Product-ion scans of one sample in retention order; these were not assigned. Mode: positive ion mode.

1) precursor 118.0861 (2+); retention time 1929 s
strong (>30%): 118.086
medium (5-30%): 59.073 58.065
weak (<5%): 72.081 100.112 72.044 99.979 136.000 56.965

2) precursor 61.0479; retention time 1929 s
strong (>30%): 61.048
medium (5-30%): 61.042

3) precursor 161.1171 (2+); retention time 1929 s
strong (>30%): 119.019
medium (5-30%): 137.030 101.008 87.044 133.065 143.035 179.040
weak (<5%): 105.070

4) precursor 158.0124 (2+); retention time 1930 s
strong (>30%): 98.975 116.986
medium (5-30%): 134.996 116.972
weak (<5%): 56.965

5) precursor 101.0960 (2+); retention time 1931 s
strong (>30%): 57.070
medium (5-30%): 55.055 59.061 119.019 59.049 53.003

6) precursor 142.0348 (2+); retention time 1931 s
strong (>30%): 119.019 142.035 137.029
medium (5-30%): 160.045 101.008 118.035 124.024 136.045

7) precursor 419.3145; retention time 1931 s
strong (>30%): 71.086 149.023 85.101 57.070

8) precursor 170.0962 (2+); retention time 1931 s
strong (>30%): 170.096
medium (5-30%): 111.092 93.057 92.049
weak (<5%): 70.065 68.050

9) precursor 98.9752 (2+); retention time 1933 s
strong (>30%): 56.965 98.975 116.986

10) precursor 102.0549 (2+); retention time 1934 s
strong (>30%): 56.050
medium (5-30%): 84.044 102.055 58.074 60.045 60.081 57.070 74.060

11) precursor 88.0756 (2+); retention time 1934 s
strong (>30%): 88.076 70.065
weak (<5%): 72.998 60.045 71.049 56.965 71.068

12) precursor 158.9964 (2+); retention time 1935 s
strong (>30%): 98.975 116.986 134.996
medium (5-30%): 56.965 99.979 72.044 117.989
weak (<5%): 153.007

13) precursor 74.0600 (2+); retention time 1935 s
strong (>30%): 74.060
medium (5-30%): 57.034 56.050

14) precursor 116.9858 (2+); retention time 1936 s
strong (>30%): 98.975 116.986 56.965 134.996
medium (5-30%): 72.044

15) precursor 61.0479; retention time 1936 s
strong (>30%): 61.048
medium (5-30%): 61.042

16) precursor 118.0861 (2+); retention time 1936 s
strong (>30%): 118.086
medium (5-30%): 59.073 58.065
weak (<5%): 100.112 72.081 99.979 72.044 56.965 136.000 100.039 83.203

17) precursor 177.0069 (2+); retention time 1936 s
strong (>30%): 98.975 116.986 134.996
medium (5-30%): 87.055 153.007 59.049 117.989 159.081 159.117 99.979 131.085
weak (<5%): 121.101 149.023

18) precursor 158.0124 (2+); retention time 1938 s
strong (>30%): 98.975 116.986
medium (5-30%): 134.996 116.972

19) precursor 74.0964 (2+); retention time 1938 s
strong (>30%): 74.096
medium (5-30%): 57.034 56.050

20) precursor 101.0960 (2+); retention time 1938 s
strong (>30%): 57.070
medium (5-30%): 55.055 59.061 119.019 53.003 59.049

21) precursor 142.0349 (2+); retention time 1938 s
strong (>30%): 119.019 142.035 160.045
medium (5-30%): 137.030 101.008 118.035 124.024 136.046

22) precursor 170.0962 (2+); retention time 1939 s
strong (>30%): 170.096
medium (5-30%): 111.092 92.049 93.057
weak (<5%): 70.065 91.622

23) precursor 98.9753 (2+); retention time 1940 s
strong (>30%): 56.965 98.975 116.986

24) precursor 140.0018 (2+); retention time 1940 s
strong (>30%): 98.975 116.986
medium (5-30%): 134.997 56.965

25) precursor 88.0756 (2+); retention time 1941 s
strong (>30%): 88.076
medium (5-30%): 70.065
weak (<5%): 72.998 60.045 71.049 76.515 71.069

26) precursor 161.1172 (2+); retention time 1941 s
strong (>30%): 119.019
medium (5-30%): 137.030 101.008 87.044 133.065 179.040 133.101 143.035
weak (<5%): 105.070 119.086

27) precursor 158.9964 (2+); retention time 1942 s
strong (>30%): 98.975 116.986 134.996
medium (5-30%): 56.965 99.979 72.044 117.989

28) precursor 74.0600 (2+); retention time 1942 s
strong (>30%): 74.060
medium (5-30%): 57.034 56.050

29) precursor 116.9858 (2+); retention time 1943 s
strong (>30%): 98.975 116.986 134.996 56.965
weak (<5%): 72.044

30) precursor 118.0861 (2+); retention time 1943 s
strong (>30%): 118.086
medium (5-30%): 59.073 58.065
weak (<5%): 100.112 72.081 99.979 72.044 56.050 136.000 56.965 100.039 58.029 83.200

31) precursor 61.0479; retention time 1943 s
strong (>30%): 61.048
medium (5-30%): 61.042

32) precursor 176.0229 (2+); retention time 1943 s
strong (>30%): 98.975 116.986 134.996
medium (5-30%): 133.975 116.972 151.985 176.023 152.969 158.012
weak (<5%): 131.995

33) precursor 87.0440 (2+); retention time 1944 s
strong (>30%): 70.065 87.044
medium (5-30%): 59.049 59.061 69.034

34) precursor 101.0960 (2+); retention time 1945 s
strong (>30%): 57.070
medium (5-30%): 55.055 119.019 59.061 59.049 53.003

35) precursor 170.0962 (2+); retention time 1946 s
strong (>30%): 170.096
medium (5-30%): 111.092 92.049 93.057
weak (<5%): 70.065 68.050 59.061

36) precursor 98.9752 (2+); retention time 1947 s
strong (>30%): 56.965 98.975 116.986

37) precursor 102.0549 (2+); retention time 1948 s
strong (>30%): 56.050
medium (5-30%): 84.044 102.055 60.045 58.074 57.070 60.081 74.060

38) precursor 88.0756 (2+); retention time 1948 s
strong (>30%): 88.076 70.065
weak (<5%): 72.998 60.045 71.049 71.068

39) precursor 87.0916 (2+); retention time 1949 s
strong (>30%): 87.092 70.065
medium (5-30%): 59.049
weak (<5%): 59.061 69.034

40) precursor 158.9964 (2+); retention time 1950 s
strong (>30%): 98.975 116.986 134.996
medium (5-30%): 56.965 99.979 117.989 72.044

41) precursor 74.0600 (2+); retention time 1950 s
strong (>30%): 74.060
medium (5-30%): 57.034 56.050

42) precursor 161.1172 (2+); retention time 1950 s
strong (>30%): 119.019 137.030
medium (5-30%): 87.044 101.008 133.065 143.035 179.040
weak (<5%): 119.086

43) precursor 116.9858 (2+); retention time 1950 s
strong (>30%): 98.975 116.986 134.996 56.965
weak (<5%): 72.044

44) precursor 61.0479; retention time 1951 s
strong (>30%): 61.048
medium (5-30%): 61.042

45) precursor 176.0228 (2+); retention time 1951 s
strong (>30%): 98.975 116.986 134.996
medium (5-30%): 116.972 133.975 151.985 176.023 152.969 153.007
weak (<5%): 158.012 131.995

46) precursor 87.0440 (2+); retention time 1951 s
strong (>30%): 70.065 87.044
medium (5-30%): 59.049 69.034
weak (<5%): 59.061

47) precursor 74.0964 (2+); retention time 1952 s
strong (>30%): 74.096
medium (5-30%): 57.034 56.050
weak (<5%): 91.621

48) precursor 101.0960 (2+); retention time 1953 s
strong (>30%): 57.070
medium (5-30%): 55.055 59.061 119.019 53.003 59.049

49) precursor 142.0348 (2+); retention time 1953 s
strong (>30%): 119.019 142.035
medium (5-30%): 137.030 160.045 101.008 124.024 118.035 136.046

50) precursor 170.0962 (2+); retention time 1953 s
strong (>30%): 170.096
medium (5-30%): 111.092 92.049 93.057
weak (<5%): 70.065 68.050 153.070 59.061

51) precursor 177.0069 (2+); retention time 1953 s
strong (>30%): 98.975 116.986 134.997
medium (5-30%): 59.049 99.979 159.080 87.055 56.965 131.086 153.007
weak (<5%): 107.085 117.989 159.117 121.101

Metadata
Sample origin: Mus musculus
Mass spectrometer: Thermo Exactive Plus Orbitrap
Sample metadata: time: 9 h; treatment: LPS; genotype: wild type; method: HILIC, positive mode; material: bone marrow-derived macrophages; chromatography: HILIC; XBridge BEH Amide (150 x 2.1mm, 2.5um)
Title: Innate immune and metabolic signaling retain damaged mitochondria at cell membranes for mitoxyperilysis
